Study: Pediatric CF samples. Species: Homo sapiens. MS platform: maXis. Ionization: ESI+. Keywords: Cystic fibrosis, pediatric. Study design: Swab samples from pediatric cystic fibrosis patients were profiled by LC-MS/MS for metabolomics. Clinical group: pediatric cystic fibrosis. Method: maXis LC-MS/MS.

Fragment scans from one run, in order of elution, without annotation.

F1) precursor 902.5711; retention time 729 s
902.5641,534; 900.6840,152; 900.5946,405; 900.0906,994; 899.6887,360; 899.5931,999; 899.0878,767; 898.6696,104; 601.4396,89; 558.4135,117; 557.4098,255; 545.3117,81; 527.4595,87; 513.3959,303; 337.0942,121; 318.2090,92; 317.1973,91; 294.1451,82; 284.1746,84; 273.1672,88; 260.1546,131; 244.1628,121; 195.0901,86; 192.0999,82; 179.1117,88; 172.1386,375; 171.1368,765; 117.0904,95

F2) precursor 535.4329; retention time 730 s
535.4347,623; 532.4501,120; 497.4411,124; 474.3972,110; 460.4721,112; 314.2406,195; 313.2738,220; 285.2367,298; 283.2591,179; 274.1567,105; 265.0584,120; 264.2977,163; 264.2647,275; 254.2443,108; 252.2577,177; 227.1972,999; 149.1289,145

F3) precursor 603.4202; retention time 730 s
603.4122,141; 601.5272,108; 601.4738,133; 536.4352,557; 535.4330,999; 429.2101,64; 365.1328,315; 320.1805,68; 313.2720,201; 309.2769,70; 303.1981,60; 289.1734,114; 285.2421,71; 283.2579,171; 282.2213,74; 279.1827,60; 275.2416,62; 275.1571,274; 266.2582,84; 262.1461,59; 261.1457,121; 247.2436,95; 215.0238,63; 203.1824,62; 145.0826,60; 135.1152,98; 97.0937,77; 90.9727,74

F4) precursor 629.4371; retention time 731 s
629.4427,123; 627.4989,342; 626.4611,75; 585.5068,55; 577.5126,74; 563.4401,56; 562.4492,374; 561.4506,999; 469.3386,58; 404.3019,56; 374.2777,66; 345.2054,113; 339.2962,100; 319.2265,72; 319.1921,159; 317.2084,529; 317.1692,73; 311.3025,91; 309.2710,226; 308.2713,54; 283.2599,486; 280.1804,62; 233.0765,67; 189.1556,66; 183.1714,60; 135.1164,94; 101.0562,54; 98.0621,64

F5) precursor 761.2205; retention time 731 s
759.5676,215; 737.5006,587; 679.4484,228; 621.4174,237; 564.3784,176; 563.3771,240; 561.3574,179; 505.3320,456; 496.8300,184; 467.3213,169; 447.2921,337; 438.2833,283; 409.2655,241; 389.2509,391; 331.2247,183; 291.2165,258; 281.2446,308; 273.1833,432; 234.1733,197; 233.1718,999; 215.1564,243; 186.1192,395; 177.1175,188; 175.1305,722; 173.1137,246; 157.1188,746; 117.0867,666; 115.0744,189

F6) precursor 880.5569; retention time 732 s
880.5555,929; 878.7178,219; 878.6472,121; 878.5751,241; 878.0778,747; 877.7128,265; 877.5794,781; 877.0798,999; 876.7143,397; 843.6820,88; 558.4193,188; 557.4239,262; 514.3931,178; 513.3893,285; 357.2794,109; 317.1907,141; 307.2635,251; 273.1695,79; 249.1113,121; 215.1604,69; 177.1115,92; 173.1451,74; 172.1390,108; 171.1334,657; 149.0921,78; 133.0824,62; 121.0973,63; 117.0847,97

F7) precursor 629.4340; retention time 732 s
627.4933,471; 626.5175,103; 563.4615,167; 562.4511,440; 561.4449,999; 373.1408,63; 357.3000,75; 351.2257,86; 349.2169,68; 346.2259,68; 343.2217,164; 343.1895,80; 339.2880,166; 319.2165,68; 319.1866,119; 318.2048,155; 317.2046,160; 317.1718,156; 313.2746,406; 309.2757,116; 303.1897,120; 283.2584,639; 279.2079,76; 264.2748,81; 248.2404,65; 246.2284,65; 213.1667,77; 139.1138,67

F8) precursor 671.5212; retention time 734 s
671.5183,628; 669.5128,83; 667.7849,71; 634.5773,55; 617.6089,41; 603.9355,34; 536.4328,53; 535.4369,56; 505.3100,41; 501.3250,38; 476.4027,34; 445.2812,41; 389.2631,38; 388.2491,137; 387.2477,999; 385.2265,74; 365.1299,58; 359.2181,40; 349.2314,36; 327.2226,33; 309.2849,56; 298.2684,38; 284.1666,51; 281.2412,60; 263.1243,46; 243.1206,33; 214.0753,36; 175.1317,33

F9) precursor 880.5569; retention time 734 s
880.5674,978; 878.7178,401; 878.6518,267; 878.5740,304; 878.0756,838; 877.7144,976; 877.6570,459; 877.5800,930; 877.0726,999; 876.7226,807; 876.0901,233; 557.4448,275; 514.4025,239; 357.2836,256; 333.1835,215; 317.1962,392; 311.2982,176; 308.2648,354; 307.2593,492; 276.1584,183; 237.1232,178; 229.1448,317; 215.1633,253; 177.1122,178; 172.1363,184; 171.1362,534; 135.1100,222; 133.0789,197

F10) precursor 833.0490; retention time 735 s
833.0482,999; 831.0746,473; 830.5851,338; 829.6784,71; 829.5945,138; 678.4276,74; 559.4374,79; 558.4182,142; 557.4189,378; 515.4064,66; 514.3916,166; 513.3874,576; 447.2998,64; 439.3791,67; 317.1918,95; 308.2679,121; 307.2596,546; 303.2121,182; 295.1779,70; 293.1342,189; 292.7030,84; 251.1498,106; 249.1109,151; 226.9485,148; 177.1065,80; 172.1370,103; 171.1353,937; 149.0920,81

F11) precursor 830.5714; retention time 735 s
830.5758,498; 828.6166,129; 827.6053,184; 645.4729,77; 608.3375,67; 558.4156,126; 557.4163,381; 557.3738,46; 515.3892,45; 514.3950,162; 513.3861,395; 377.2537,54; 336.7373,49; 314.7121,52; 308.2629,49; 307.2612,226; 303.2104,125; 292.7002,57; 276.1031,41; 251.1524,90; 249.1077,115; 226.9462,58; 215.1625,60; 172.1350,150; 171.1356,999; 164.0729,41; 149.0920,89; 136.0810,50

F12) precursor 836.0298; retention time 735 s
836.0285,999; 834.0476,403; 833.6899,618; 833.6172,124; 833.5481,514; 833.4465,64; 833.0487,421; 832.6849,462; 558.4395,57; 557.4126,136; 514.3873,153; 513.3913,252; 317.1834,63; 311.2929,132; 308.2732,125; 308.2415,59; 307.2593,252; 291.2129,83; 273.1597,76; 226.9489,229; 221.1396,73; 186.1167,61; 177.1053,63; 172.1380,108; 171.1331,345; 117.0870,61; 115.0741,65; 99.0394,61

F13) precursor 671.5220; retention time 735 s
671.5137,757; 669.5082,92; 668.7964,49; 668.4445,43; 668.1163,106; 587.4803,64; 555.4494,80; 536.4394,86; 535.4331,179; 400.2518,46; 389.2483,75; 389.2346,55; 388.2530,473; 387.2523,999; 369.2329,50; 366.1372,98; 328.2249,56; 326.2038,44; 309.2831,90; 304.2282,49; 301.1733,98; 283.2605,66; 281.2395,104; 189.1613,44; 134.9979,50; 97.0590,46; 93.0656,52; 90.9724,51

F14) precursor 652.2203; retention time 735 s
649.5134,23; 587.4565,24; 369.2378,31; 338.1067,217; 337.1550,21; 337.1018,999; 265.2523,40; 264.2634,36; 256.2331,41; 255.2280,70

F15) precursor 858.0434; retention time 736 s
858.0407,999; 856.0551,219; 855.6563,205; 855.5575,493; 855.0640,384; 854.5905,128; 854.0901,46; 853.6613,48; 779.6272,46; 697.6170,78; 696.6133,178; 557.4207,171; 513.4464,48; 513.3964,62; 345.2298,54; 339.7196,49; 333.1921,76; 289.2030,46; 274.1692,46; 273.1689,77; 249.1099,76; 226.9517,136; 174.1428,59; 171.1348,439; 157.1180,48; 133.0967,120; 127.1073,75; 118.0890,49

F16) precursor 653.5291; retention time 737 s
653.5313,345; 651.5487,111; 588.4611,54; 587.4595,81; 371.2495,23; 370.2367,23; 369.2333,51; 339.1092,26; 338.1043,178; 337.1020,999

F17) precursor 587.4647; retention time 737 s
587.4658,321; 338.2726,41; 334.2788,26; 333.2841,24; 331.2583,43; 315.2104,25; 311.2885,27; 311.2559,26; 301.3211,26; 285.2577,62; 284.2609,160; 283.2602,999; 265.2566,66; 248.2586,26; 247.2386,69; 191.1767,29; 189.1065,24; 168.1381,21; 162.1011,30; 161.1309,24; 153.1229,32; 150.1342,22; 147.1147,28; 133.0959,31; 125.1288,21; 121.0984,38; 108.0883,23; 99.0793,26

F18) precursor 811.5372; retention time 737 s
811.5375,782; 809.5877,400; 809.0564,648; 808.6680,122; 808.5619,319; 603.4180,75; 558.4236,119; 557.4179,395; 515.3950,74; 514.3975,234; 513.3884,387; 337.1031,82; 317.1860,91; 314.7123,109; 309.2720,79; 293.1357,120; 251.1556,108; 251.1178,70; 249.1095,220; 229.1380,106; 213.1615,82; 177.1104,181; 172.1384,80; 171.1337,999; 163.1104,74; 149.0931,97; 133.0828,87; 117.0855,101

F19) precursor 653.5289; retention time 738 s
653.5296,337; 651.5507,128; 589.4684,21; 588.4666,94; 587.4652,202; 397.2641,23; 369.2379,94; 343.2202,24; 339.2812,24; 339.1082,48; 338.1044,221; 337.1018,999

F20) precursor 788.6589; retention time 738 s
788.6552,159; 786.6114,214; 785.6071,163; 785.5547,51; 557.4136,61; 513.3890,42; 446.2321,84; 445.2296,94; 351.2819,87; 337.2105,31; 311.2916,73; 308.2641,198; 307.2618,999; 303.2118,35; 293.1348,59; 289.1582,55; 263.2347,33; 261.2175,38; 251.1534,35; 249.1100,51; 201.0682,36; 177.1187,36; 172.1620,32; 171.1343,345; 149.0917,94; 135.1143,34; 133.0849,43; 109.0974,32

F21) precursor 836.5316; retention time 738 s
836.5322,777; 834.6949,467; 834.6486,178; 834.5590,286; 834.0629,646; 833.6890,764; 833.5541,797; 833.0449,999; 832.9498,92; 832.6942,330; 558.4197,134; 557.4236,101; 514.3963,259; 513.3934,139; 311.2922,166; 308.2650,261; 307.2603,384; 277.2056,108; 273.1701,93; 251.1499,111; 249.1076,118; 233.1696,93; 229.1449,84; 175.1271,225; 173.1420,95; 171.1366,476; 119.0565,84; 117.0847,145

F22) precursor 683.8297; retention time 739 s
681.5606,744; 681.5282,802; 680.5542,375; 679.4626,516; 621.4193,217; 613.4785,499; 563.3733,374; 505.3437,328; 503.3097,272; 496.3230,351; 447.2967,556; 409.2623,333; 407.2984,202; 390.2562,229; 389.2645,230; 367.1407,333; 366.1374,999; 365.1366,582; 338.1085,434; 337.1009,500; 291.2182,351; 273.1820,211; 248.1602,220; 244.1609,324; 233.1718,473; 175.1319,465; 157.1163,349; 117.0870,255

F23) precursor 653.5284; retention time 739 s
653.5288,337; 651.5575,59; 651.5181,42; 588.4628,77; 587.4614,259; 369.2361,45; 338.1058,175; 337.1021,999; 255.2330,23

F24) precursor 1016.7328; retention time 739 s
1016.7336,999; 1014.7480,241; 1014.6959,122; 1014.2395,420; 1014.1586,127; 1013.7517,287; 1013.6636,146; 1008.2383,109; 853.6033,108; 680.4536,128; 679.4516,137; 674.5021,116; 621.4138,198; 563.3633,110; 558.4140,122; 505.3520,123; 389.2696,210; 293.2004,189; 291.2144,463; 273.1798,222; 264.1785,181; 244.1615,236; 233.1757,162; 175.1329,177; 158.1236,166; 157.1187,265; 117.0883,186; 115.0709,203

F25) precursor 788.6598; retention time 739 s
786.6086,146; 785.6037,233; 764.8596,64; 558.4170,71; 557.4215,122; 486.2758,56; 476.3127,55; 457.3956,53; 445.2381,90; 439.3935,62; 309.2682,67; 308.2635,135; 307.2615,999; 293.1350,189; 249.1131,146; 247.0945,54; 226.9471,55; 215.1542,71; 184.0689,102; 177.1092,130; 172.1364,121; 171.1342,939; 163.1093,55; 150.0972,87; 149.0904,366; 145.0418,60; 133.0815,111; 90.9757,74

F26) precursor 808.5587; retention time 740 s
808.5665,283; 806.6649,67; 806.5676,42; 558.4172,52; 557.4208,244; 515.3941,48; 514.4019,134; 513.3934,469; 463.8367,41; 372.2312,53; 358.7383,41; 309.2794,64; 309.1906,54; 306.2151,41; 303.2167,90; 295.1747,97; 293.1392,193; 281.2461,162; 273.1682,50; 260.1942,41; 249.1076,52; 173.1473,42; 172.1406,84; 171.1341,999; 161.1338,42; 149.0994,65; 133.0790,41; 127.1066,70

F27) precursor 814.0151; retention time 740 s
814.0184,999; 812.0430,355; 811.6270,170; 811.5388,844; 811.0397,453; 810.6118,210; 783.4575,68; 559.4185,97; 558.4296,65; 557.4182,241; 514.3973,125; 513.3891,310; 376.7204,60; 317.6889,74; 313.2680,70; 303.2117,68; 295.6884,103; 295.1915,84; 294.1342,80; 293.1356,77; 273.1690,136; 251.1561,81; 249.1118,81; 226.9500,86; 175.1280,93; 172.1397,146; 171.1336,495; 149.0914,65

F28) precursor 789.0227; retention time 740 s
789.0169,320; 787.0505,105; 786.6294,166; 786.5452,257; 785.6179,205; 558.4208,110; 557.4229,251; 514.3959,150; 513.3901,498; 445.2302,133; 440.3732,55; 391.2925,53; 311.2931,55; 308.2651,216; 307.2613,761; 303.2114,101; 295.1788,95; 294.1389,61; 293.1413,161; 251.1537,123; 249.1086,212; 229.1289,46; 226.9489,131; 184.0683,53; 175.0970,68; 173.1395,68; 172.1384,162; 171.1351,999

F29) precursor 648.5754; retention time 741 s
338.1076,107; 337.1035,999; 297.2784,36; 283.2608,103; 282.2731,22; 264.2666,71; 256.2295,55; 255.2289,490; 239.1238,36; 133.0966,33

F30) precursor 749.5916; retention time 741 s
749.5905,999; 747.5876,131; 747.5132,55; 745.5775,36; 621.4117,53; 614.4837,98; 613.4753,208; 564.4023,35; 554.3743,39; 466.7922,37; 466.3327,75; 465.3504,54; 426.0804,33; 389.2356,37; 351.2107,45; 323.2065,40; 310.2668,35; 308.2638,58; 307.2605,74; 303.2294,35; 263.1558,40; 233.1701,53; 225.2160,36; 211.1269,37; 140.0750,35; 127.1461,40; 125.1248,38; 109.1000,41

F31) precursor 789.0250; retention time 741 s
789.0220,649; 787.0420,200; 786.5980,176; 786.5440,177; 785.6219,78; 785.5473,69; 645.4731,69; 558.4260,91; 557.4159,189; 514.3901,156; 513.3912,546; 445.2305,99; 309.2727,75; 307.2611,823; 303.2129,77; 295.1773,139; 293.1337,207; 292.7039,65; 251.1533,213; 249.1080,250; 229.1420,121; 226.9470,135; 215.1572,100; 177.1059,74; 172.1390,88; 171.1348,999; 149.0911,64; 133.0811,91

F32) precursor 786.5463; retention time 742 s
786.5506,425; 784.5828,126; 783.8685,95; 783.5785,132; 558.4122,112; 557.4216,253; 515.3912,67; 514.3997,183; 513.3928,697; 495.3264,59; 445.2317,181; 395.3127,66; 339.2042,64; 317.1900,60; 314.7124,97; 307.2624,410; 293.1329,120; 251.1548,101; 249.1104,278; 229.1433,67; 207.1243,86; 184.0681,87; 177.1068,105; 172.1403,85; 171.1349,999; 133.0840,86; 127.1073,79; 89.0575,71

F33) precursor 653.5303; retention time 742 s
653.5316,368; 651.5486,74; 588.4697,38; 587.4608,125; 369.2366,24; 339.1066,27; 338.1027,239; 337.1027,999; 256.2350,21

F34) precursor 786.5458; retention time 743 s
786.5445,232; 784.5989,94; 783.8616,37; 783.6042,83; 783.5682,89; 589.4966,36; 558.4225,94; 557.4204,216; 515.4047,68; 514.3977,148; 513.3943,425; 446.2398,34; 445.2257,178; 351.2935,58; 308.2650,58; 307.2594,410; 295.1764,46; 294.1360,63; 293.1389,228; 292.7010,42; 249.1108,206; 229.1421,43; 184.0688,45; 177.1092,61; 172.1418,86; 171.1351,999; 149.0922,66; 133.0784,80

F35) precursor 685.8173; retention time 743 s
683.5504,233; 679.4601,767; 621.4154,999; 614.4827,455; 563.3763,718; 506.3388,284; 505.3364,606; 447.2911,829; 438.7913,277; 438.2894,275; 429.2846,236; 409.7658,212; 409.2677,289; 389.2475,404; 380.2469,332; 351.2206,236; 331.2099,231; 313.1999,359; 302.2001,533; 291.2141,431; 255.1562,277; 233.1699,672; 215.1446,398; 186.1192,371; 175.1304,948; 157.1179,354; 117.0856,640; 115.0685,216

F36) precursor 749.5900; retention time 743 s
749.5889,999; 747.5864,114; 747.4592,29; 614.4882,50; 613.4756,86; 569.4454,34; 469.2814,43; 465.3349,36; 464.3300,34; 463.3777,32; 447.2885,37; 438.2529,36; 369.3553,32; 351.2078,41; 311.1841,34; 309.2622,40; 308.2677,91; 307.2628,65; 305.2484,34; 251.1697,52; 233.1708,38; 213.1737,29; 187.1402,31; 160.0820,31; 134.0964,29; 133.0815,30; 115.0759,36; 87.0396,35

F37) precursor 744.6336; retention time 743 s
744.6262,100; 742.5809,305; 741.9011,34; 741.5803,508; 741.4808,41; 741.3498,55; 587.4539,34; 513.3945,35; 467.3285,55; 465.3708,82; 403.2437,39; 401.2278,54; 397.3704,66; 333.1873,38; 321.2391,37; 309.2667,57; 308.2627,283; 307.2599,999; 294.1448,67; 171.1365,155; 165.1019,37; 163.1079,35; 151.1439,33; 149.0913,58; 135.1096,42; 119.0881,35; 111.1074,39; 89.0510,43

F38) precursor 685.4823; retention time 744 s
683.5345,190; 680.4581,164; 679.4589,425; 621.4174,404; 614.4824,184; 564.3759,184; 563.3798,351; 505.3346,457; 496.8312,158; 496.3213,158; 467.3092,167; 447.2933,557; 438.2805,156; 409.2623,263; 389.2516,434; 371.2451,186; 331.2089,180; 302.2017,207; 291.2172,184; 273.1861,197; 244.1620,221; 233.1716,999; 215.1446,290; 186.1148,148; 175.1289,683; 157.1195,367; 117.0861,668; 115.0716,237

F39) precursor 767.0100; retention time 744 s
767.0093,328; 765.1992,124; 765.0372,163; 764.8543,481; 764.6541,61; 764.5249,503; 764.1917,290; 763.6625,77; 763.5838,107; 557.4178,182; 514.3954,123; 513.3915,364; 467.2829,51; 409.2627,88; 372.2349,49; 309.2796,73; 303.2126,52; 295.1794,66; 293.1337,170; 273.1683,60; 249.1095,267; 248.8310,49; 229.1443,75; 226.9451,69; 215.1546,50; 175.1297,95; 172.1360,106; 171.1343,999

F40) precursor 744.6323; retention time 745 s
744.6263,104; 742.5818,493; 741.5811,673; 706.2313,38; 515.4031,50; 485.3926,41; 445.2448,43; 403.2498,43; 383.2489,40; 308.2654,214; 307.2607,999; 293.1372,42; 266.1822,43; 249.1080,35; 237.1538,39; 215.1655,53; 207.1811,42; 195.0934,33; 172.1369,79; 171.1352,106; 166.0945,35; 159.1126,50; 151.1048,43; 149.0889,80; 134.0831,39; 121.1002,37; 109.0969,39; 85.0980,35

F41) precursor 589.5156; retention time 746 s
589.5126,282; 587.5032,87; 333.2715,39; 305.2393,28; 285.2641,23; 284.2631,234; 283.2606,999; 227.1931,26; 153.1352,24; 133.0826,32; 105.0034,21

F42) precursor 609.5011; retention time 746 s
609.5057,999; 607.5262,248; 574.4150,45; 337.2667,75; 333.2727,69; 327.2242,76; 325.2094,46; 312.2870,87; 311.2916,81; 311.1982,122; 267.1548,51; 265.2501,75; 263.2336,45; 247.2438,144; 245.2229,58; 217.1564,47; 197.0834,46; 177.1524,53; 165.1580,52; 163.1445,63; 149.1287,48; 147.1130,78; 135.1135,111; 133.0940,76; 121.0974,46; 109.0955,53; 97.0951,45; 95.0810,62

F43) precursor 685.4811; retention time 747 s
680.4628,276; 679.4553,443; 621.4156,500; 614.4832,276; 563.3732,329; 525.3517,217; 505.3289,724; 496.3256,336; 467.3035,240; 448.2982,226; 447.2906,999; 438.2844,394; 390.2505,205; 389.2453,841; 380.2493,214; 371.2413,185; 302.2056,311; 291.2150,393; 251.1846,230; 244.1632,405; 233.1723,641; 215.1576,406; 197.1131,225; 186.1221,524; 175.1309,675; 157.1206,506; 117.0868,689; 115.0702,249

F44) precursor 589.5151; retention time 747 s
589.5150,238; 587.4991,143; 395.3605,21; 333.2838,56; 286.2719,21; 284.2643,190; 283.2606,999; 245.2236,25; 195.0574,26

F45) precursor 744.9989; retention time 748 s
745.0030,127; 742.5880,133; 742.5246,102; 741.5842,159; 557.4168,129; 545.4143,58; 515.3984,41; 514.3983,154; 513.3933,254; 486.3582,50; 397.3872,45; 377.3452,51; 311.1407,53; 309.2747,52; 308.2661,106; 307.2614,999; 307.1850,48; 303.2145,78; 293.1359,152; 273.1721,55; 271.2621,56; 251.1524,71; 249.1104,189; 221.1329,41; 177.1091,94; 172.1389,117; 171.1347,659; 149.0939,122

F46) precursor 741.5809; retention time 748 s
741.5870,582; 739.6012,346; 739.4733,55; 738.5894,101; 738.5142,49; 630.4595,52; 559.4336,80; 558.4180,94; 557.4227,95; 513.4058,142; 403.2463,94; 308.2626,124; 307.2611,999; 293.1315,180; 271.2373,51; 255.2293,180; 251.1521,73; 249.1075,131; 215.1643,54; 177.1118,95; 172.1395,92; 171.1355,634; 149.0943,123; 145.0479,53; 133.0826,102; 131.0665,56; 113.0536,80; 109.0956,62

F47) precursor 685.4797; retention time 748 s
683.5345,247; 679.4620,538; 621.4129,560; 563.3762,647; 506.3363,224; 505.3336,563; 496.3250,315; 467.3081,245; 447.2913,712; 438.7856,267; 438.2831,286; 429.2857,256; 409.2630,472; 389.2469,608; 339.2872,229; 331.2100,279; 313.1957,286; 302.2067,422; 273.1833,446; 244.1668,262; 233.1702,723; 215.1562,333; 215.1396,389; 186.1185,590; 175.1300,704; 157.1188,524; 117.0868,999; 115.0694,393

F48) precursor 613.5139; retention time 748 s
613.5102,999; 611.5092,199; 610.5087,217; 609.5073,104; 357.2041,43; 333.2751,62; 331.2585,184; 331.2265,70; 328.2284,40; 327.2264,49; 311.2950,66; 310.2780,114; 309.2771,531; 303.2282,42; 303.1897,135; 299.1566,52; 284.2656,61; 283.2583,42; 266.2530,53; 245.2234,52; 240.0965,51; 223.2373,40; 163.1443,52; 147.1091,57; 139.1074,42; 135.1123,60; 133.0820,80; 109.0955,39

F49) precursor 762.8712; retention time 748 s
738.5038,261; 737.5063,399; 639.4979,223; 622.4198,266; 621.4196,533; 563.3701,491; 513.3843,244; 505.3316,360; 496.3286,517; 467.3101,353; 447.2882,580; 445.2236,315; 409.2674,316; 389.2477,288; 380.2507,276; 309.2749,240; 293.1366,226; 291.2134,330; 281.2459,295; 244.1661,467; 233.1691,666; 215.1609,286; 186.1247,255; 175.1283,999; 171.1357,788; 157.1179,765; 117.0851,624; 115.0732,342

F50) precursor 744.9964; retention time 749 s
744.9964,225; 743.0071,94; 742.6826,56; 742.5784,149; 742.5271,95; 741.5870,204; 557.4165,155; 520.2858,76; 514.3954,185; 513.3899,334; 465.3862,54; 413.3654,96; 312.2932,54; 311.2975,78; 308.2669,198; 307.2603,999; 303.2113,69; 295.1807,75; 293.1374,186; 292.7023,69; 271.1871,59; 251.1528,135; 249.1106,162; 229.1352,52; 177.1066,74; 175.1118,60; 172.1399,116; 171.1345,848

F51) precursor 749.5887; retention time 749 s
749.5883,999; 747.9744,343; 747.5911,57; 747.4771,413; 746.6177,29; 613.4839,65; 469.2909,40; 335.1711,25; 312.2947,41; 311.2917,133; 308.2618,84; 307.2612,42; 307.1900,26; 303.2169,28; 293.1335,35; 285.2136,26; 283.2569,26; 268.1226,27; 249.1104,32; 233.1721,28; 230.1439,26; 217.1936,27; 203.1750,25; 183.0946,27; 171.1309,129; 163.1440,32; 149.0921,40; 132.0873,25
